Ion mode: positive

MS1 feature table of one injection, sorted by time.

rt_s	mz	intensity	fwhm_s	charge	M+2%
762	140.951	3.3e1	26	-	-
762	301.134	2.5e1	5	-	-
763	448.247	3.0e1	8	-	-
763	108.906	2.6e1	19	-	-
763	125.967	2.4e1	10	-	-
763	429.236	7.4e1	11	-	-
763	279.152	6.8e1	3	-	-
763	278.042	2.9e1	3	-	-
764	114.955	3.4e1	11	-	-
764	409.268	4.6e1	6	-	-
764	133.930	2.8e1	26	-	-
765	279.156	6.0e1	3	-	-
765	408.260	4.0e1	10	-	-
765	297.075	2.3e1	4	-	-
766	114.958	3.7e1	10	-	-
766	313.901	2.9e1	6	-	-
766	639.271	2.8e1	12	-	-
767	242.955	4.7e1	6	-	-
767	391.284	2.7e1	4	-	-
768	504.165	2.9e1	9	-	-
768	244.949	2.5e1	12	-	-
769	447.241	9.9e1	7	-	-
769	284.906	3.8e1	13	-	-
769	186.981	5.7e1	5	-	-
769	895.419	2.3e1	9	-	-
770	223.984	3.6e1	4	-	-
770	261.223	3.6e1	6	-	-
770	839.481	3.4e1	13	-	-
770	391.278	2.9e1	5	-	-
770	634.424	2.7e1	4	-	-
771	244.945	2.4e1	5	-	-
771	108.514	2.9e1	87	-	-
772	140.995	8.1e1	11	-	-
772	139.985	6.6e1	4	-	-
772	108.908	2.4e1	5	-	-
772	183.963	2.6e1	3	-	-
772	613.468	2.5e1	8	-	-
773	141.981	4.2e1	20	-	-
773	429.239	5.1e1	6	-	-
773	154.964	3.1e1	5	-	-
774	102.128	3.5e1	41	-	-
774	656.292	2.3e1	6	-	-
775	313.897	2.3e1	7	-	-
776	895.416	3.1e1	4	-	-
776	284.904	3.0e1	4	1	-
776	156.989	2.7e1	16	-	-
776	137.963	2.7e1	14	-	-
777	409.257	2.7e1	4	-	-
778	114.956	2.9e1	12	-	-
778	286.907	2.3e1	7	-	-
778	106.907	3.5e1	13	-	-
778	108.513	2.4e1	6	-	-
779	391.280	3.1e1	4	-	-
779	634.439	3.0e1	5	-	-
779	244.885	2.8e1	4	-	-
779	757.462	2.6e1	8	-	-
781	149.931	9.6e1	169	-	-
782	839.489	3.1e1	7	-	-
782	141.986	3.4e1	4	-	-
783	409.272	3.3e1	8	-	-
783	133.974	3.3e1	49	-	-
783	244.882	2.7e1	10	-	-
784	732.557	3.3e1	15	-	-
784	613.469	2.7e1	6	-	-
784	733.555	2.6e1	6	-	-
784	297.077	2.6e1	12	-	-
785	391.282	3.5e1	4	-	-
786	100.962	2.9e1	5	-	-
786	656.275	2.8e1	3	-	-
786	546.393	2.6e1	6	-	-
787	391.273	2.7e1	7	-	-
787	139.987	7.5e1	80	-	-
787	113.015	4.5e1	3	-	-
787	112.516	4.2e1	7	-	-
788	409.182	3.3e1	14	-	-
789	658.298	2.3e1	4	-	-
789	142.990	4.2e1	32	-	-
789	757.468	2.7e1	9	-	-
790	335.256	3.6e1	12	-	-
790	335.251	3.6e1	6	-	-
791	546.392	2.8e1	7	-	-
791	839.482	2.5e1	4	-	-
791	106.905	2.6e1	14	-	-
791	309.205	2.4e1	6	-	-
792	507.322	2.8e1	7	1	-
792	174.964	2.5e1	5	-	-
792	261.216	3.7e1	10	-	-
792	102.129	3.4e1	8	-	-
792	154.967	2.4e1	7	-	-
793	112.514	3.0e1	5	-	-
793	638.272	2.6e1	4	-	-
794	147.932	1.0e2	31	-	-
794	284.905	3.6e1	5	-	-
794	392.274	2.7e1	3	-	-
794	140.995	6.0e1	4	-	-
794	656.275	5.3e1	16	-	-
795	354.265	7.3e1	6	1	-
795	637.259	2.7e1	7	-	-
795	671.261	2.4e1	7	-	-
796	261.219	4.8e1	5	-	-
797	245.878	6.2e1	48	-	-
797	393.274	2.7e1	5	-	-
797	391.274	3.6e1	6	-	-
797	137.963	2.6e1	37	-	-
797	297.079	2.6e1	7	-	-
798	102.126	3.1e1	9	-	-
798	689.283	4.3e1	3	-	-
799	112.517	3.1e1	6	-	-
800	117.960	7.9e1	37	-	-
800	392.274	3.6e1	6	-	-
800	839.497	3.2e1	14	-	-
800	183.960	2.6e1	6	-	-
800	613.473	2.4e1	5	-	-
800	638.263	3.5e1	10	-	-
801	673.281	4.9e1	10	-	-
801	655.273	6.2e1	13	-	-
801	284.907	3.5e1	9	-	-
801	114.957	3.1e1	25	-	-
802	392.267	3.9e1	7	-	-
802	616.413	3.1e1	8	-	-
802	617.408	3.0e1	4	-	-
802	599.403	2.6e1	4	-	-
802	600.410	2.5e1	3	-	-
802	674.289	2.4e1	10	-	-
803	112.515	3.4e1	14	-	-
803	108.905	2.7e1	34	-	-
803	140.992	7.6e1	7	-	-
803	108.515	2.5e1	58	-	-
804	261.219	3.2e1	7	-	-
804	142.990	2.9e1	5	-	-
804	655.275	6.1e1	2	-	-
805	186.979	5.7e1	14	-	-
805	671.262	3.5e1	10	-	-
805	335.150	2.5e1	4	-	-
805	689.273	4.2e1	16	-	-
806	141.985	3.3e1	12	-	-
806	133.978	2.4e1	4	-	-
806	156.989	2.4e1	9	-	-
807	103.958	2.4e1	11	-	-
807	133.933	2.4e1	6	-	-
807	616.402	4.1e1	9	-	-
808	383.254	2.9e1	9	-	-
808	657.287	8.2e1	22	1	-
808	615.408	4.6e1	8	-	-
808	839.481	3.0e1	5	-	-
809	393.279	2.3e1	4	-	-
809	655.271	6.5e1	14	-	-
809	199.167	2.9e1	13	-	-
810	177.052	7.7e1	48	-	-
810	616.409	4.8e1	10	-	-
810	599.398	4.7e1	3	-	-
810	638.274	3.7e1	10	-	-
810	398.238	2.3e1	4	-	-
811	101.965	5.1e1	36	-	-
811	637.267	2.8e1	9	-	-
811	425.211	2.6e1	10	-	-
811	144.982	2.5e1	4	-	-
812	656.282	4.8e1	11	-	-
812	641.289	2.4e1	4	-	-
813	142.987	3.9e1	13	-	-
814	634.415	4.4e1	12	-	-
814	199.172	2.4e1	6	-	-
814	733.553	2.3e1	5	-	-
815	245.880	5.4e1	8	-	-
815	599.406	3.9e1	4	-	-
815	383.252	2.6e1	4	-	-
815	662.440	3.1e1	6	-	-
816	607.250	6.3e1	10	-	-
816	613.474	3.1e1	6	-	-
816	631.391	2.4e1	17	-	-
816	317.206	2.8e1	8	-	-
817	144.978	2.3e1	4	-	-
817	524.367	3.5e1	11	-	-
817	608.254	3.4e1	7	-	-
817	336.322	2.8e1	3	-	-
818	102.128	3.8e1	42	-	-
818	732.549	3.6e1	6	-	-
818	140.994	7.1e1	6	-	-
818	732.559	4.9e1	36	-	-
818	839.493	3.1e1	10	-	-
818	673.286	2.8e1	14	-	-
819	223.985	3.9e1	56	-	-
820	147.932	9.5e1	8	-	-
821	662.432	2.9e1	6	-	-
821	297.076	2.9e1	3	-	-
821	608.258	2.8e1	4	-	-
821	114.954	2.4e1	6	-	-
822	895.416	2.7e1	16	-	-
822	613.478	2.6e1	5	-	-
822	616.413	2.3e1	5	-	-
823	638.266	3.7e1	13	-	-
823	599.402	3.1e1	4	-	-
823	617.424	3.1e1	6	-	-
823	336.324	2.6e1	4	-	-
825	177.053	6.7e1	31	1	-
825	895.404	2.3e1	4	-	-
825	607.257	6.2e1	13	1	-
825	238.194	2.5e1	3	-	-
826	245.878	6.2e1	8	-	-
826	640.276	3.4e1	7	-	-
826	297.081	2.6e1	4	-	-
826	284.904	2.9e1	8	-	-
826	895.417	2.3e1	5	-	-
827	524.371	3.6e1	8	-	-
830	631.396	3.2e1	4	-	-
830	145.955	4.9e1	4	-	-
830	382.245	3.0e1	6	-	-
831	284.908	4.0e1	11	-	-
831	600.418	5.1e1	3	-	-
831	839.503	2.8e1	4	-	-
831	381.235	2.6e1	8	-	-
832	613.474	3.3e1	4	-	-
832	633.405	9.4e1	9	1	-
832	140.994	6.1e1	15	-	-
832	392.276	2.3e1	5	1	-
833	383.250	4.9e1	12	-	-
833	839.488	3.2e1	6	-	-
833	733.568	2.8e1	7	-	-
833	186.979	4.1e1	22	-	-
833	619.437	2.7e1	5	-	-
833	656.285	2.6e1	7	-	-
834	618.417	3.6e1	10	-	-
834	640.267	2.8e1	3	-	-
834	631.391	5.1e1	5	-	-
834	284.912	3.2e1	5	-	-
834	657.282	2.6e1	7	-	-
835	599.410	7.8e1	10	-	-
835	141.980	2.9e1	7	-	-
836	317.206	3.4e1	12	-	-
837	263.232	6.9e1	11	-	-
837	631.399	2.7e1	4	-	-
837	381.240	3.1e1	6	-	-
837	181.121	2.6e1	12	-	-
838	632.409	2.5e1	12	-	-
838	665.405	2.4e1	4	-	-
838	328.261	2.9e1	10	-	-
838	671.273	2.4e1	10	-	-
838	183.962	2.3e1	8	-	-
839	640.282	2.9e1	2	-	-
839	144.980	2.7e1	5	-	-
839	649.406	3.6e1	11	-	-
839	443.331	2.8e1	4	-	-
840	599.403	7.3e1	14	-	-
840	839.497	3.5e1	32	-	-
840	618.417	3.1e1	3	-	-
840	141.984	2.8e1	4	-	-
841	313.274	2.4e1	4	-	-
841	614.491	2.3e1	4	-	-
841	140.993	5.5e1	7	-	-
842	337.274	5.3e1	4	-	-
842	281.259	4.0e1	7	-	-
842	356.277	2.7e1	5	-	-
842	336.150	2.4e1	5	-	-
842	392.272	3.0e1	14	-	-
842	245.219	2.6e1	4	-	-
842	108.907	2.5e1	30	-	-
842	780.552	2.4e1	7	-	-
843	352.318	4.9e1	9	-	-
844	614.464	3.1e1	5	-	-
845	399.305	4.2e1	12	-	-
846	113.014	2.6e1	13	-	-
846	142.989	2.5e1	6	-	-
846	377.323	2.4e1	8	-	-
847	245.881	4.5e1	8	-	-
847	772.468	7.3e1	14	-	-
847	570.490	3.0e1	3	-	-
848	245.224	5.6e1	9	-	-
848	139.985	4.8e1	4	-	-
848	557.123	2.9e1	5	-	-
848	291.190	2.8e1	2	-	-
848	758.553	2.8e1	4	-	-
848	261.217	2.5e1	10	-	-
848	666.406	2.4e1	8	-	-
848	335.149	9.1e1	15	-	-
848	337.148	5.3e1	11	-	-
848	181.120	3.9e1	10	-	-
849	732.563	5.7e1	9	-	-
849	413.201	2.7e1	3	-	-
849	655.388	2.7e1	5	-	-
849	582.398	5.6e1	12	-	-
849	602.419	5.0e1	8	-	-
849	140.996	4.8e1	9	-	-
849	665.392	3.7e1	16	-	-
849	422.375	2.5e1	8	-	-
850	773.470	4.7e1	8	-	-
850	336.146	2.3e1	10	-	-
850	672.423	6.9e1	7	1	-
850	381.237	6.2e1	17	-	-
850	583.411	4.7e1	7	-	-
850	316.200	3.2e1	11	-	-
850	559.121	2.4e1	3	-	-
851	581.394	9.5e1	10	-	-
851	649.405	8.7e1	14	-	-
851	597.394	8.1e1	13	-	-
851	598.395	6.9e1	11	-	-
851	291.195	5.1e1	3	-	-
851	365.245	4.5e1	6	-	-
851	233.150	3.7e1	12	-	-
851	114.074	2.8e1	3	-	-
851	317.206	1.0e2	13	1	-
851	772.479	6.1e1	7	-	-
851	587.405	4.1e1	9	-	-
851	647.386	3.5e1	8	-	-
851	757.472	3.3e1	5	-	-
851	347.234	3.0e1	9	-	-
851	167.105	2.7e1	5	-	-
851	407.261	2.7e1	8	-	-
851	392.276	2.6e1	5	-	-
851	333.202	2.3e1	5	-	-
852	398.239	4.3e1	9	-	-
852	245.878	3.9e1	10	-	-
852	186.983	3.2e1	5	-	-
852	780.536	3.0e1	10	-	-
852	654.397	2.9e1	5	-	-
852	399.248	5.9e1	7	-	-
852	251.152	5.4e1	3	-	-
852	655.397	3.4e1	10	-	-
852	450.202	2.6e1	5	-	-
852	688.407	2.5e1	7	-	-
852	273.179	2.4e1	3	-	-
853	184.986	6.8e1	4	-	-
853	632.402	6.8e1	13	-	-
853	582.404	6.0e1	4	-	-
853	650.414	5.3e1	9	1	-
853	291.191	5.0e1	7	-	-
853	299.193	4.4e1	6	-	-
853	117.960	4.2e1	17	-	-
853	408.261	3.6e1	9	-	-
853	343.220	3.6e1	11	-	-
853	435.287	2.8e1	6	-	-
853	739.461	2.6e1	4	-	-
853	382.241	6.4e1	8	-	-
853	315.191	5.1e1	13	-	-
853	839.489	2.9e1	3	-	-
854	631.392	8.1e1	14	-	-
854	635.418	6.2e1	14	-	-
854	365.241	4.6e1	8	-	-
854	409.263	3.7e1	9	-	-
854	206.098	3.7e1	16	-	-
854	639.274	3.0e1	6	-	-
854	167.107	2.7e1	3	-	-
854	411.204	4.6e1	5	-	-
854	662.411	2.9e1	7	-	-
854	144.982	2.6e1	5	-	-
855	673.421	5.7e1	7	-	-
855	733.559	3.2e1	6	-	-
855	399.309	3.1e1	3	-	-
855	574.387	4.7e1	5	-	-
855	316.196	4.1e1	7	-	-
855	661.423	3.0e1	6	-	-
855	318.206	2.6e1	8	-	-
855	613.476	2.5e1	7	-	-
855	103.958	2.3e1	7	-	-
855	369.238	2.3e1	6	-	-
856	284.905	3.1e1	5	-	-
856	736.484	2.9e1	8	1	-
856	229.142	2.5e1	18	-	-
856	359.219	2.4e1	2	-	-
856	732.564	5.7e1	4	-	-
856	139.987	5.4e1	16	-	-
857	382.242	4.8e1	3	-	-
857	223.988	2.9e1	10	-	-
857	661.417	2.7e1	9	-	-
857	140.992	5.7e1	6	-	-
857	660.424	5.2e1	11	-	-
858	618.421	7.9e1	4	-	-
858	184.987	6.3e1	6	-	-
858	757.458	4.1e1	7	-	-
858	102.126	3.7e1	5	-	-
859	450.281	2.7e1	4	-	-
859	672.425	5.4e1	4	-	-
859	264.237	3.5e1	10	-	-
859	206.100	3.4e1	5	-	-
860	245.223	3.7e1	4	-	-
860	186.979	3.4e1	11	-	-
860	284.907	2.7e1	3	-	-
860	752.491	2.6e1	4	-	-
862	655.273	7.6e1	12	1	-
862	390.305	4.2e1	7	-	-
862	733.563	3.5e1	4	-	-
862	422.373	2.3e1	11	-	-
863	140.992	4.6e1	5	-	-
863	112.517	2.6e1	13	-	-
863	653.257	5.4e1	12	1	-
863	328.267	3.7e1	5	-	-
864	391.284	5.1e1	8	-	-
864	800.509	3.3e1	14	-	-
865	102.128	4.1e1	8	-	-
865	367.185	2.6e1	4	-	-
866	242.956	4.5e1	7	-	-
866	605.106	3.9e1	7	1	-
866	613.475	2.3e1	5	-	-
866	780.543	3.6e1	4	-	-
866	229.139	2.5e1	5	-	-
867	141.982	2.6e1	10	-	-
867	179.068	6.9e1	13	-	-
867	752.487	3.9e1	6	-	-
867	145.955	3.2e1	2	-	-
867	639.423	3.1e1	6	-	-
868	638.434	8.1e1	14	-	-
